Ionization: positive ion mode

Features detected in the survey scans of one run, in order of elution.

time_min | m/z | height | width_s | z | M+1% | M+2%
4.50 | 114.957 | 4.6e1 | 6 | - | - | -
4.50 | 189.129 | 4.2e1 | 2 | - | - | -
4.51 | 137.965 | 7.2e1 | 19 | - | - | -
4.51 | 181.122 | 5.1e1 | 3 | - | - | -
4.51 | 142.990 | 3.6e1 | 6 | - | - | -
4.53 | 719.143 | 1.2e2 | 7 | - | - | -
4.53 | 959.270 | 1.1e2 | 3 | - | - | -
4.53 | 718.151 | 8.6e1 | 6 | - | - | -
4.53 | 680.112 | 8.5e1 | 6 | - | - | -
4.53 | 1282.223 | 5.8e1 | 4 | - | - | -
4.53 | 1286.211 | 5.6e1 | 4 | - | - | -
4.53 | 574.083 | 4.9e1 | 4 | - | - | -
4.53 | 1212.732 | 4.7e1 | 3 | - | - | -
4.53 | 550.064 | 3.9e1 | 5 | - | - | -
4.54 | 1210.247 | 1.7e2 | 4 | - | - | -
4.54 | 435.447 | 1.2e2 | 3 | - | - | -
4.54 | 342.211 | 1.1e2 | 3 | - | - | -
4.54 | 1283.223 | 9.3e1 | 3 | 1 | 79 | -
4.54 | 163.132 | 8.8e1 | 3 | - | - | -
4.54 | 432.867 | 7.9e1 | 4 | - | - | -
4.54 | 1502.340 | 6.7e1 | 2 | 2 | 107 | -
4.54 | 1213.747 | 6.5e1 | 4 | 1 | 90 | -
4.54 | 1219.258 | 5.5e1 | 4 | - | - | -
4.54 | 585.179 | 5.1e1 | 5 | - | - | -
4.54 | 697.135 | 4.9e1 | 6 | 1 | 38 | -
4.54 | 1765.451 | 4.3e1 | 2 | - | - | -
4.54 | 412.144 | 4.0e1 | 3 | - | - | -
4.54 | 356.227 | 3.8e1 | 2 | - | - | -
4.54 | 628.092 | 3.8e1 | 3 | - | - | -
4.55 | 1789.432 | 1.6e2 | 2 | 1 | 90 | -
4.55 | 582.853 | 1.3e2 | 3 | - | - | -
4.55 | 1195.304 | 1.1e2 | 3 | - | - | -
4.55 | 1285.227 | 1.1e2 | 4 | - | - | -
4.55 | 1009.365 | 7.9e1 | 3 | - | - | -
4.55 | 1788.433 | 7.8e1 | 3 | - | - | -
4.55 | 715.121 | 7.4e1 | 5 | - | - | -
4.55 | 1791.939 | 6.7e1 | 3 | - | - | -
4.55 | 1279.227 | 6.4e1 | 3 | - | - | -
4.55 | 1793.920 | 6.2e1 | 3 | - | - | -
4.55 | 1347.241 | 4.6e1 | 3 | - | - | -
4.55 | 1501.330 | 4.4e1 | 2 | - | - | -
4.55 | 1848.349 | 4.4e1 | 3 | 1 | 138 | 109
4.55 | 1735.506 | 3.9e1 | 3 | 1 | 113 | -
4.55 | 1281.212 | 3.9e1 | 4 | - | - | -
4.56 | 1206.254 | 1.1e2 | 3 | 1 | 71 | 45
4.56 | 578.136 | 1.1e2 | 4 | - | - | -
4.56 | 582.034 | 8.8e1 | 3 | - | - | -
4.56 | 1163.347 | 8.7e1 | 3 | 1 | 68 | -
4.56 | 925.155 | 8.0e1 | 4 | 1 | 37 | -
4.56 | 646.104 | 6.1e1 | 5 | 1 | 48 | -
4.56 | 1503.843 | 6.0e1 | 3 | - | - | -
4.56 | 1072.212 | 4.9e1 | 2 | - | - | -
4.56 | 669.101 | 3.7e1 | 6 | - | - | -
4.57 | 694.131 | 1.7e2 | 6 | - | - | -
4.57 | 679.114 | 1.5e2 | 7 | - | - | -
4.57 | 632.085 | 1.3e2 | 6 | 1 | 51 | 25
4.57 | 635.096 | 1.2e2 | 6 | - | - | -
4.57 | 707.056 | 9.7e1 | 5 | - | - | -
4.57 | 704.052 | 6.6e1 | 5 | - | - | -
4.57 | 706.055 | 6.6e1 | 2 | - | - | -
4.57 | 716.138 | 4.5e1 | 4 | - | - | -
4.57 | 721.150 | 4.1e1 | 3 | - | - | -
4.57 | 692.120 | 4.1e1 | 5 | - | - | -
4.58 | 548.075 | 5.5e1 | 6 | - | - | -
4.58 | 635.088 | 9.6e1 | 6 | - | - | -
4.58 | 534.056 | 6.4e1 | 6 | - | - | -
4.58 | 637.084 | 5.3e1 | 3 | - | - | -
4.59 | 468.250 | 1.6e2 | 4 | 1 | 33 | -
4.59 | 503.193 | 1.0e2 | 3 | - | - | -
4.59 | 867.215 | 4.8e1 | 5 | - | - | -
4.60 | 129.053 | 3.8e1 | 11 | - | - | -
4.61 | 1244.273 | 5.5e1 | 3 | - | - | -
4.61 | 130.968 | 4.5e1 | 8 | - | - | -
4.61 | 953.142 | 3.9e1 | 3 | - | - | -
4.61 | 116.961 | 3.6e1 | 6 | - | - | -
4.62 | 1097.210 | 9.3e1 | 3 | 1 | 61 | -
4.62 | 711.103 | 9.2e1 | 4 | - | - | -
4.62 | 708.126 | 8.9e1 | 3 | - | - | -
4.62 | 631.171 | 8.0e1 | 3 | - | - | -
4.62 | 1245.255 | 6.3e1 | 3 | - | - | -
4.62 | 724.128 | 6.0e1 | 4 | - | - | -
4.62 | 625.160 | 4.4e1 | 5 | - | - | -
4.62 | 563.061 | 4.3e1 | 4 | - | - | -
4.63 | 711.116 | 7.7e1 | 4 | - | - | -
4.63 | 558.066 | 6.0e1 | 2 | - | - | -
4.63 | 545.204 | 4.1e1 | 3 | - | - | -
4.63 | 662.100 | 4.1e1 | 4 | - | - | -
4.64 | 147.045 | 1.2e2 | 3 | - | - | -
4.64 | 331.156 | 5.5e1 | 3 | - | - | -
4.65 | 783.303 | 7.8e1 | 4 | - | - | -
4.65 | 178.990 | 4.1e1 | 7 | - | - | -
4.66 | 437.148 | 1.0e2 | 4 | - | - | -
4.66 | 413.033 | 8.3e1 | 3 | - | - | -
4.66 | 603.210 | 4.4e1 | 3 | - | - | -
4.67 | 322.989 | 6.6e1 | 2 | - | - | -
4.68 | 182.965 | 5.4e1 | 5 | - | - | -
4.69 | 130.066 | 1.0e2 | 3 | - | - | -
4.69 | 306.095 | 9.6e1 | 5 | - | - | -
4.69 | 310.093 | 7.4e1 | 3 | - | - | -
4.69 | 322.211 | 6.7e1 | 3 | - | - | -
4.69 | 133.976 | 5.5e1 | 19 | - | - | -
4.69 | 113.964 | 9.5e1 | 125 | - | - | -
4.70 | 114.960 | 4.4e1 | 14 | - | - | -
4.70 | 297.085 | 4.1e1 | 13 | - | - | -
4.71 | 1155.281 | 1.2e2 | 3 | 1 | 47 | 22
4.71 | 305.974 | 6.9e1 | 3 | - | - | -
4.71 | 350.991 | 4.5e1 | 3 | - | - | -
4.72 | 182.961 | 5.6e1 | 13 | - | - | -
4.73 | 128.951 | 5.3e1 | 14 | - | - | -
4.74 | 489.141 | 8.7e1 | 4 | - | - | -
4.74 | 563.071 | 1.8e2 | 4 | 1 | 25 | 49
4.74 | 471.129 | 9.1e1 | 3 | 1 | 38 | -
4.74 | 140.952 | 8.7e1 | 17 | - | - | -
4.74 | 325.103 | 8.5e1 | 4 | - | - | -
4.74 | 373.124 | 7.0e1 | 7 | - | - | -
4.74 | 186.979 | 6.7e1 | 4 | - | - | -
4.74 | 337.108 | 5.8e1 | 3 | - | - | -
4.74 | 609.076 | 3.8e1 | 3 | - | - | -
4.75 | 142.993 | 4.1e1 | 3 | - | - | -
4.76 | 125.966 | 6.2e1 | 16 | - | - | -
4.77 | 138.979 | 1.2e2 | 22 | - | - | -
4.77 | 147.936 | 7.0e1 | 12 | - | - | -
4.79 | 433.114 | 8.3e1 | 5 | - | - | -
4.79 | 142.987 | 4.8e1 | 6 | - | - | -
4.80 | 541.181 | 1.7e2 | 4 | 1 | 33 | -
4.80 | 338.980 | 9.0e1 | 3 | - | - | -
4.80 | 303.048 | 7.6e1 | 4 | - | - | -
4.80 | 435.092 | 5.9e1 | 3 | - | - | -
4.80 | 336.105 | 3.8e1 | 7 | - | - | -
4.80 | 611.167 | 3.6e1 | 7 | - | - | -
4.81 | 489.137 | 6.8e1 | 4 | - | - | -
4.82 | 512.203 | 9.6e1 | 2 | - | - | -
4.82 | 742.077 | 7.0e1 | 4 | - | - | -
4.82 | 417.971 | 5.3e1 | 3 | - | - | -
4.83 | 730.085 | 1.8e2 | 3 | 1 | 48 | 26
4.83 | 233.970 | 1.5e2 | 9 | - | - | -
4.83 | 1070.162 | 1.4e2 | 2 | - | - | -
4.83 | 771.101 | 1.1e2 | 2 | - | - | -
4.83 | 392.043 | 1.0e2 | 4 | - | - | -
4.83 | 748.093 | 1.0e2 | 3 | - | - | -
4.83 | 776.091 | 9.3e1 | 3 | - | - | -
4.83 | 477.031 | 8.4e1 | 4 | - | - | -
4.83 | 769.076 | 7.8e1 | 3 | - | - | -
4.83 | 688.255 | 7.5e1 | 2 | - | - | -
4.83 | 327.067 | 7.0e1 | 4 | - | - | -
4.83 | 320.024 | 6.7e1 | 5 | - | - | -
4.83 | 906.148 | 6.2e1 | 3 | - | - | -
4.83 | 415.015 | 6.0e1 | 4 | - | - | -
4.83 | 733.093 | 5.4e1 | 4 | - | - | -
4.83 | 437.022 | 5.2e1 | 5 | - | - | -
4.83 | 767.098 | 5.2e1 | 3 | - | - | -
4.83 | 595.159 | 5.0e1 | 2 | - | - | -
4.83 | 604.079 | 4.4e1 | 4 | - | - | -
4.83 | 357.016 | 4.3e1 | 3 | - | - | -
4.83 | 722.072 | 4.3e1 | 4 | - | - | -
4.83 | 861.999 | 4.1e1 | 3 | - | - | -
4.84 | 207.983 | 1.6e2 | 2 | - | - | -
4.84 | 399.005 | 1.5e2 | 4 | - | - | -
4.84 | 436.024 | 1.4e2 | 4 | - | - | -
4.84 | 358.111 | 1.4e2 | 4 | - | - | -
4.84 | 398.022 | 1.3e2 | 4 | - | - | -
4.84 | 734.087 | 1.2e2 | 3 | - | - | -
4.84 | 325.056 | 1.1e2 | 5 | - | - | -
4.84 | 621.076 | 1.1e2 | 2 | - | - | -
4.84 | 477.038 | 7.1e1 | 5 | - | - | -
4.84 | 698.194 | 6.7e1 | 3 | - | - | -
4.84 | 356.070 | 5.7e1 | 3 | - | - | -
4.84 | 1061.143 | 5.5e1 | 2 | - | - | -
4.84 | 721.068 | 5.5e1 | 4 | - | - | -
4.84 | 412.014 | 4.4e1 | 4 | - | - | -
4.84 | 229.971 | 4.3e1 | 3 | - | - | -
4.84 | 787.269 | 4.1e1 | 4 | - | - | -
4.84 | 351.010 | 3.7e1 | 4 | - | - | -
4.85 | 325.050 | 9.9e1 | 4 | - | - | -
4.85 | 371.016 | 5.3e1 | 6 | - | - | -
4.85 | 187.981 | 5.0e1 | 7 | - | - | -
4.85 | 408.015 | 4.3e1 | 5 | - | - | -
4.85 | 443.013 | 4.1e1 | 5 | - | - | -
4.85 | 825.315 | 3.7e1 | 4 | - | - | -
4.85 | 322.212 | 7.1e1 | 3 | - | - | -
4.85 | 369.010 | 5.6e1 | 5 | - | - | -
4.85 | 933.319 | 4.4e1 | 4 | - | - | -
4.86 | 707.085 | 8.8e1 | 2 | - | - | -
4.86 | 763.161 | 6.6e1 | 4 | - | - | -
4.86 | 469.179 | 4.2e1 | 3 | - | - | -
4.87 | 177.053 | 1.7e2 | 4 | - | - | -
4.87 | 384.183 | 5.7e1 | 2 | - | - | -
4.87 | 389.137 | 4.5e1 | 3 | - | - | -
4.88 | 273.161 | 3.8e1 | 7 | - | - | -
4.89 | 141.959 | 8.9e1 | 29 | - | - | -
4.90 | 186.973 | 8.6e1 | 4 | - | - | -
4.90 | 182.962 | 5.0e1 | 13 | - | - | -
4.91 | 395.010 | 1.6e2 | 3 | - | - | -
4.91 | 531.025 | 1.2e2 | 4 | - | - | -
4.91 | 486.973 | 3.7e1 | 3 | - | - | -
4.91 | 379.040 | 1.9e2 | 2 | - | - | -
4.91 | 735.086 | 1.8e2 | 4 | - | - | -
4.91 | 730.082 | 1.7e2 | 3 | - | - | -
4.91 | 435.023 | 1.7e2 | 3 | - | - | -
4.91 | 400.998 | 1.2e2 | 3 | - | - | -
